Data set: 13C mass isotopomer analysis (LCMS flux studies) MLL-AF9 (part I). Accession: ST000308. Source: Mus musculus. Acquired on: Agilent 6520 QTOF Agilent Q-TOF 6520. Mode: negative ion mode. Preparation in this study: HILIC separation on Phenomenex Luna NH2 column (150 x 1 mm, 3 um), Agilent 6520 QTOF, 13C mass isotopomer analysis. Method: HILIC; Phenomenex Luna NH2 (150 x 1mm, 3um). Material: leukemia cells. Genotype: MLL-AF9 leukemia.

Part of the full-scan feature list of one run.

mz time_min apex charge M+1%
509.333 3.23 1.3e3 - -
187.099 3.23 1.2e3 - -
689.427 3.24 5.5e3 1 50
267.231 3.24 3.4e3 - -
365.259 3.24 2.8e3 - -
377.239 3.24 1.9e3 - -
384.355 3.24 1.8e3 - -
569.367 3.24 1.6e3 - -
301.219 3.24 1.4e3 - -
813.526 3.24 1.4e3 - -
479.173 3.26 2.8e3 1 47
293.179 3.26 1.8e3 - -
286.100 3.26 1.5e3 - -
199.168 3.26 1.4e3 - -
359.116 3.28 3.1e3 - -
803.464 3.28 2.5e3 - -
699.497 3.28 1.4e3 - -
691.452 3.29 5.4e3 1 52
383.350 3.29 4.8e3 - -
661.398 3.29 3.5e3 1 45
121.029 3.29 2.7e3 - -
791.535 3.29 2.6e3 - -
665.438 3.29 2.2e3 - -
271.228 3.29 1.7e3 - -
345.259 3.29 1.7e3 - -
277.216 3.29 1.5e3 - -
386.272 3.29 1.4e3 - -
351.220 3.31 5.9e3 1 26
467.319 3.31 5.6e3 1 36
181.054 3.31 1.8e3 - -
402.326 3.31 1.8e3 - -
829.477 3.31 1.7e3 - -
766.531 3.31 1.3e3 - -
537.323 3.31 1.3e3 - -
419.326 3.33 2.1e3 - -
337.231 3.33 2.0e3 - -
388.825 3.33 1.4e3 - -
275.054 3.33 1.4e3 - -
445.346 3.33 1.3e3 - -
232.923 3.33 1.3e3 - -
